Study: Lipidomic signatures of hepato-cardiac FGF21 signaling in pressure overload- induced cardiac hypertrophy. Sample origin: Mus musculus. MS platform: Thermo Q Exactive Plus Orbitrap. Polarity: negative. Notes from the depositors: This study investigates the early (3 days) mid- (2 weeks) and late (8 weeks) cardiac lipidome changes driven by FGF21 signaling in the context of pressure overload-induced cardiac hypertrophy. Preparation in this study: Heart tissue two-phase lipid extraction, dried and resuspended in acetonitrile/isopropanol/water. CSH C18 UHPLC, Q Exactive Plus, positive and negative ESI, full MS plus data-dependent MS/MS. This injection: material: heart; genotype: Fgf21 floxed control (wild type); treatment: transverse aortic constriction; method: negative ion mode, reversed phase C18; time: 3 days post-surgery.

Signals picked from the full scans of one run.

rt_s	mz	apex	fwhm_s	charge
602	910.4319	9.4e4	13	-
602	589.0320	8.0e4	54	-
602	695.0353	6.4e4	14	-
602	834.5287	3.0e5	21	1
602	399.0104	8.2e4	60	-
602	653.0450	7.8e4	65	-
602	399.0269	7.7e4	244	-
602	571.0414	7.3e4	86	-
602	767.2337	6.9e4	9	-
603	864.4710	3.1e5	12	-
603	912.4314	1.3e5	13	-
603	567.0285	7.3e4	85	-
603	597.0191	6.7e4	145	-
604	762.5464	2.6e5	12	-
604	220.8868	1.0e5	16	-
604	495.0289	9.9e4	38	-
604	367.0043	7.6e4	32	-
604	765.8430	7.4e4	10	-
604	425.0259	7.1e4	13	-
604	629.0452	7.0e4	17	-
604	235.0031	7.0e4	13	-
604	164.9957	6.5e4	33	-
604	627.0292	8.2e4	14	-
604	599.0351	8.1e4	91	-
604	621.0384	7.5e4	171	-
604	591.0478	7.4e4	39	-
604	299.0162	7.1e4	14	-
604	563.0337	6.9e4	27	-
604	565.0322	6.8e4	17	-
604	195.0065	6.4e4	14	-
604	549.0185	6.4e4	13	-
605	770.5514	3.1e5	10	-
605	914.4717	3.0e5	20	-
605	763.5699	1.8e5	23	-
605	865.4744	1.6e5	10	-
605	843.4678	9.5e4	11	-
605	911.4326	8.2e4	13	-
605	445.0123	7.9e4	52	-
605	655.0606	7.4e4	19	-
605	385.0116	7.3e4	60	-
605	457.0317	7.2e4	19	-
605	555.0293	6.6e4	14	-
605	607.0417	6.5e4	13	-
606	157.8997	8.5e4	17	-
606	152.9955	8.2e4	7	-
606	531.0100	7.7e4	9	-
606	603.0294	7.1e4	25	-
606	449.0069	7.1e4	18	-
606	673.0520	6.5e4	24	-
606	331.0229	7.4e4	40	-
606	595.0231	7.2e4	100	-
606	639.0294	6.8e4	58	-
607	611.0345	9.7e4	13	-
607	810.5670	8.9e4	14	2
607	559.0415	8.1e4	28	-
607	363.0293	7.9e4	21	-
607	619.0219	7.0e4	61	-
607	173.0020	6.6e4	28	-
608	842.4653	1.7e5	13	-
608	509.0245	8.2e4	27	-
608	285.0007	7.2e4	14	-
608	413.0060	7.1e4	30	-
608	698.5043	1.1e5	8	-
608	317.0068	9.1e4	23	-
608	413.0260	8.7e4	9	-
609	152.9956	7.8e4	4	-
609	477.0381	7.3e4	36	-
609	419.2577	6.7e4	8	-
610	308.9982	1.4e5	7	-
610	541.0314	8.8e4	32	-
610	267.0065	8.5e4	69	-
610	230.9882	8.3e4	6	-
610	651.0491	6.9e4	15	-
610	541.0509	6.8e4	21	-
610	545.0432	6.7e4	14	-
610	248.9992	8.5e4	25	-
610	240.9904	7.7e4	269	-
610	236.9954	6.6e4	21	-
610	245.0040	6.4e4	6	-
611	212.9973	1.0e5	7	-
611	317.0071	7.2e4	9	-
611	1064.4003	7.0e4	11	-
611	216.9924	6.4e4	27	-
612	212.9102	3.2e5	19	-
612	202.9930	1.1e5	64	-
612	905.4411	8.8e4	8	-
612	397.0311	8.0e4	67	-
612	182.9864	7.9e4	27	-
612	489.0185	6.5e4	7	-
613	234.9997	1.0e5	26	-
613	940.4884	8.6e4	8	-
613	339.0089	8.6e4	37	-
613	485.0249	7.0e4	189	-
614	271.0013	6.5e4	18	-
614	840.6138	2.8e5	12	-
614	194.9879	9.1e4	66	-
614	289.0120	6.8e4	21	-
615	473.0053	6.4e4	62	-
616	215.8454	2.2e5	12	-
616	230.9878	7.2e4	5	-
616	244.9853	6.9e4	21	-
616	435.0080	6.6e4	22	-
617	841.6175	1.5e5	14	1
617	199.8503	1.5e5	9	-
617	301.9561	1.1e5	13	-
617	187.9773	9.8e4	14	-
617	152.9958	9.7e4	12	-
617	180.9884	9.1e4	25	-
617	245.0042	8.6e4	9	-
617	202.8564	7.3e4	22	-
617	381.0002	6.4e4	9	-
617	229.8614	6.4e4	9	-
618	201.8582	2.9e5	20	-
618	198.8636	1.4e5	22	-
618	818.5727	1.1e5	10	-
618	173.9251	9.7e4	16	-
618	187.1061	7.6e4	29	-
618	178.9768	7.2e4	17	-
619	314.8612	7.2e4	9	-
619	890.6300	7.0e4	9	-
619	341.8581	1.9e5	10	-
619	868.6088	1.3e5	13	1
619	287.9041	1.2e5	12	-
619	180.9725	1.1e5	12	-
619	359.8463	6.9e4	8	-
619	298.9964	6.9e4	27	-
620	226.9944	1.3e5	25	-
620	332.8275	1.2e5	9	-
620	276.9916	8.1e4	24	-
620	369.0362	8.1e4	64	-
620	343.8536	7.6e4	11	-
621	695.5047	1.2e5	19	1
621	206.9720	9.9e4	18	-
621	230.9884	8.9e4	10	-
621	431.0329	6.6e4	59	-
621	340.8602	6.6e4	12	-
621	347.0141	6.5e4	31	-
622	220.8869	1.4e5	4	-
622	222.8840	9.4e4	3	-
622	713.5337	6.7e4	13	-
622	367.0206	6.5e4	21	-
623	315.0080	7.8e4	20	-
623	287.0127	7.2e4	35	-
623	183.0065	6.8e4	184	-
623	547.0585	6.7e4	60	-
624	212.9974	9.4e4	15	-
624	152.9956	9.1e4	7	-
624	491.0343	6.4e4	39	-
624	647.0534	6.4e4	25	-
625	712.5299	1.7e5	12	-
625	307.0025	6.6e4	17	-
625	525.0559	6.5e4	20	-
625	890.4711	1.1e5	10	-
625	810.5288	7.9e4	16	-
625	403.0218	7.6e4	64	-
625	1029.5394	6.8e4	11	1
625	639.0662	6.7e4	6	-
625	449.0236	6.6e4	24	-
626	609.0388	8.0e4	11	-
626	913.4458	7.2e4	3	-
627	866.6289	8.8e4	9	-
627	221.0038	6.6e4	27	-
628	591.0478	6.6e4	20	-
629	582.5307	1.4e5	46	-
629	840.4706	7.2e4	6	-
629	669.0196	6.7e4	16	-
629	327.2336	6.4e4	13	-
629	1486.0860	9.2e4	6	1
629	152.9956	7.5e4	5	-
629	541.0137	7.1e4	7	-
629	499.0409	6.6e4	30	-
630	463.0229	9.6e4	33	-
630	459.0277	6.4e4	5	-
631	561.0196	6.9e4	19	-
632	838.5973	2.9e5	16	-
632	850.4699	2.9e5	12	-
632	917.4364	1.2e5	10	-
632	171.0189	7.5e4	61	-
632	230.9880	6.5e4	5	-
632	242.1761	8.3e4	20	-
632	773.8397	7.6e4	12	-
632	425.0258	6.9e4	11	-
633	627.0293	8.3e4	48	-
633	613.0509	6.7e4	41	-
633	541.0510	6.6e4	50	-
634	851.4733	1.7e5	11	-
634	878.4780	1.1e5	11	-
634	613.5168	1.0e5	11	-
634	766.5896	9.8e4	20	-
634	922.4385	8.6e4	7	-
634	317.0071	7.5e4	15	-
634	267.0099	7.2e4	17	-
634	839.5999	1.9e5	10	-
634	918.4369	1.1e5	12	1
634	349.0137	9.8e4	14	-
634	673.0517	8.8e4	16	-
634	893.4445	7.7e4	12	-
634	894.4469	7.1e4	8	-
634	775.2567	6.6e4	7	-
635	614.5201	7.0e4	5	-
